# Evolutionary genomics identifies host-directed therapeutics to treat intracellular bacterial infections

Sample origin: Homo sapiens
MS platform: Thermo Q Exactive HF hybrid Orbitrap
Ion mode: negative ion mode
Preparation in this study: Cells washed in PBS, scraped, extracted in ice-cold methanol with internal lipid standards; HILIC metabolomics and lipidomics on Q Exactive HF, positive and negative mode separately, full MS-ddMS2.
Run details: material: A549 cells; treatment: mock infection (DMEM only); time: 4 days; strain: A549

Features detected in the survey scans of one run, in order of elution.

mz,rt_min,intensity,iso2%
903.562,4.26,2.1e5,-
905.579,4.26,2.0e5,-
857.470,4.26,2.0e5,-
772.566,4.26,1.8e5,-
853.523,4.26,6.3e5,-
1153.722,4.26,5.3e5,-
1580.028,4.26,2.5e5,-
280.236,4.26,2.4e5,-
367.358,4.26,1.8e5,-
773.311,4.28,3.0e5,-
1505.008,4.28,2.7e5,-
754.465,4.29,8.5e5,-
810.536,4.29,4.7e5,-
871.445,4.29,4.5e5,-
1544.044,4.29,4.8e5,61
927.539,4.29,4.8e5,-
940.526,4.29,3.5e5,-
681.568,4.29,2.1e5,-
770.337,4.30,3.0e5,-
645.448,4.30,2.6e5,-
925.508,4.30,2.1e5,-
915.523,4.31,6.9e5,-
1591.004,4.31,6.0e5,49
809.539,4.31,5.3e5,-
1567.007,4.31,4.9e5,-
1466.976,4.31,2.8e5,-
756.321,4.31,2.7e5,-
939.524,4.32,8.5e5,-
736.331,4.32,5.4e5,-
871.551,4.32,1.5e6,-
666.473,4.32,5.8e5,-
646.303,4.32,5.4e5,-
239.059,4.32,3.4e5,-
652.457,4.32,3.2e5,-
901.507,4.32,3.1e5,-
712.294,4.32,2.6e5,-
799.327,4.32,2.4e5,-
256.083,4.32,2.2e5,-
301.793,4.33,8.7e5,-
692.488,4.33,8.1e5,-
678.473,4.33,5.3e5,-
803.198,4.33,2.9e5,-
775.562,4.34,3.6e5,-
411.384,4.34,2.6e5,-
673.419,4.34,1.9e5,-
223.028,4.35,4.1e5,-
728.289,4.35,3.2e5,-
301.789,4.36,1.1e6,-
781.484,4.36,2.0e5,-
625.506,4.36,1.9e5,-
951.523,4.37,2.9e5,-
1571.060,4.37,2.9e5,-
1491.993,4.37,2.7e5,-
1518.014,4.37,1.8e5,-
965.539,4.38,6.8e5,-
1594.046,4.38,4.2e5,-
338.197,4.38,3.0e5,-
473.283,4.38,2.2e5,-
921.462,4.38,2.2e5,-
353.200,4.38,2.2e5,-
220.885,4.38,7.1e5,-
298.130,4.38,5.7e5,-
546.384,4.38,5.3e5,-
220.891,4.38,4.8e5,-
221.136,4.38,4.1e5,-
1051.257,4.38,4.0e5,-
221.142,4.38,3.1e5,-
834.476,4.38,2.5e5,-
896.540,4.38,2.1e5,-
808.572,4.39,3.3e5,-
316.104,4.39,2.5e5,-
612.394,4.39,2.2e5,-
365.342,4.39,1.8e5,-
283.256,4.40,2.1e5,-
716.536,4.40,1.7e6,-
1558.069,4.40,7.8e5,47
1407.020,4.40,6.2e5,-
1508.054,4.40,3.9e5,-
669.451,4.40,3.5e5,-
409.311,4.40,2.0e5,-
659.512,4.41,1.6e6,-
451.310,4.41,2.7e5,-
310.202,4.41,2.1e5,-
590.420,4.42,8.2e5,-
301.795,4.42,6.2e5,-
801.540,4.42,5.0e5,-
1409.094,4.42,3.9e5,-
895.536,4.42,3.5e5,-
1509.057,4.43,4.0e5,-
292.192,4.43,3.1e5,-
817.525,4.43,2.7e5,-
837.550,4.43,3.5e5,-
815.555,4.43,3.2e5,-
508.374,4.43,3.1e5,-
652.274,4.43,2.1e5,-
658.400,4.43,1.8e5,-
1433.035,4.44,6.7e5,-
584.300,4.44,6.3e5,-
867.541,4.44,6.2e5,-
675.390,4.44,3.2e5,-
903.561,4.44,2.9e5,-
333.280,4.44,2.1e5,-
785.535,4.45,1.2e6,-
769.504,4.45,1.2e6,-
590.256,4.45,8.4e5,-
780.481,4.45,8.3e5,-
1535.074,4.45,2.1e5,-
389.343,4.46,1.1e6,-
596.380,4.46,2.9e5,-
673.482,4.46,2.5e5,-
466.303,4.46,2.4e5,-
783.503,4.46,3.3e5,-
256.083,4.46,2.3e5,-
464.331,4.47,1.7e6,-
862.619,4.47,6.7e5,-
834.588,4.47,5.9e5,-
684.462,4.47,5.0e5,-
735.482,4.47,4.7e5,-
848.602,4.47,4.1e5,-
425.364,4.47,4.0e5,-
820.572,4.47,3.8e5,-
394.263,4.47,2.3e5,-
775.531,4.47,2.1e5,-
287.994,4.48,2.8e5,-
676.393,4.48,1.8e5,-
351.327,4.49,5.8e5,-
893.556,4.49,3.5e5,-
1585.084,4.49,2.0e5,-
836.547,4.49,5.6e5,-
841.570,4.49,3.1e5,-
830.340,4.49,2.5e5,-
818.521,4.49,2.4e5,-
804.503,4.49,1.9e5,-
828.564,4.50,1.2e6,19
662.478,4.50,5.8e5,-
827.556,4.50,4.5e5,-
795.521,4.51,4.7e5,-
1437.068,4.51,3.5e5,-
1446.102,4.51,2.5e5,-
1423.050,4.51,2.5e5,-
269.249,4.51,2.4e5,-
453.395,4.51,2.3e5,-
301.793,4.52,1.0e6,-
409.311,4.52,5.8e5,-
1461.123,4.52,3.6e5,-
439.307,4.52,3.0e5,-
410.315,4.52,2.7e5,-
758.459,4.52,2.1e5,-
742.552,4.52,1.7e6,13
685.526,4.52,1.4e6,-
619.435,4.52,4.3e5,-
1459.051,4.52,3.2e5,-
808.573,4.52,3.1e5,-
739.523,4.52,2.9e5,-
1448.071,4.53,3.0e5,-
233.154,4.53,2.8e5,-
809.518,4.54,1.6e6,-
753.543,4.54,5.5e5,-
766.505,4.54,4.8e5,-
1560.084,4.54,2.7e5,-
1496.041,4.54,2.5e5,-
1534.066,4.54,2.4e5,-
446.377,4.54,4.0e5,-
509.352,4.54,2.1e5,-
344.135,4.55,6.5e5,-
1522.057,4.55,5.8e5,-
367.358,4.55,3.4e5,-
728.290,4.55,2.7e5,-
620.439,4.55,2.4e5,-
612.395,4.55,1.8e5,-
863.565,4.56,4.8e5,-
465.326,4.56,4.6e5,-
941.538,4.56,2.6e5,-
333.280,4.56,2.3e5,-
534.303,4.57,9.6e5,-
625.505,4.57,2.5e5,-
873.461,4.57,3.0e5,-
377.343,4.57,2.4e5,-
508.376,4.57,2.2e5,-
437.291,4.57,2.2e5,-
761.554,4.58,3.0e5,-
365.342,4.58,2.7e5,-
1452.029,4.59,5.4e5,-
1548.075,4.60,1.2e6,51
688.493,4.60,1.1e6,-
1466.045,4.60,8.6e5,-
1477.048,4.60,8.4e5,58
674.514,4.60,5.1e5,-
830.518,4.60,4.4e5,-
507.478,4.60,3.5e5,-
793.524,4.60,3.1e5,-
765.505,4.60,2.7e5,-
280.236,4.60,2.0e5,-
269.249,4.60,1.8e5,-
679.553,4.60,2.7e5,-
775.583,4.60,2.2e5,-
645.451,4.61,1.6e6,-
415.358,4.61,3.6e5,-
1515.084,4.62,4.2e5,-
654.253,4.63,4.9e5,-
